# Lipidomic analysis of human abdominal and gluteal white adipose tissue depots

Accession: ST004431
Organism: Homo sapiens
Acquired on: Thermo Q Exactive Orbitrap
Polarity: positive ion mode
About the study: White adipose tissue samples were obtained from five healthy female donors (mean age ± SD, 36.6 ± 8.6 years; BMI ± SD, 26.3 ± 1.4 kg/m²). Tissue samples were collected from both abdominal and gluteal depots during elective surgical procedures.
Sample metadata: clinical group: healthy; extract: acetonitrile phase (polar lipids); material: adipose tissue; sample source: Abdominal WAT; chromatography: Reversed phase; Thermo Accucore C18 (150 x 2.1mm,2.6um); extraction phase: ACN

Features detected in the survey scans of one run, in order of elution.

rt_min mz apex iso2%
3.16 491.8764 5.5e4 -
3.21 398.3635 5.7e5 -
3.21 333.3002 4.1e5 -
3.21 328.3213 2.1e5 -
3.21 411.1726 1.4e5 -
3.21 456.2307 1.0e5 -
3.21 368.8832 8.8e4 -
3.21 317.8860 7.2e4 -
3.21 279.1806 6.5e4 -
3.25 695.4276 4.5e5 -
3.25 289.2740 4.4e5 -
3.25 639.3651 3.5e5 -
3.25 463.1314 3.2e5 -
3.25 412.3062 3.0e5 -
3.25 518.3227 2.8e5 -
3.25 375.3224 2.6e5 -
3.25 384.3110 2.1e5 -
3.25 645.4672 9.5e4 -
3.25 579.9291 8.3e4 -
3.25 385.2934 7.5e4 -
3.25 389.2549 7.2e4 -
3.25 385.8734 6.5e4 -
3.25 878.8167 6.4e4 -
3.25 584.5253 6.4e4 -
3.25 474.3433 6.0e4 -
3.30 367.2958 4.4e5 -
3.30 392.2653 3.0e5 -
3.30 306.3005 2.0e5 -
3.30 334.3318 1.4e5 -
3.34 352.2465 1.4e5 -
3.34 544.3386 1.2e5 -
3.39 454.2926 3.4e5 -
3.39 804.6039 1.9e5 -
3.39 516.3906 1.8e5 -
3.39 848.6318 8.5e4 -
3.43 285.3349 2.3e5 -
3.43 334.3032 1.8e5 -
3.43 356.3890 1.5e5 -
3.48 786.5265 5.9e5 -
3.48 839.3720 5.8e5 -
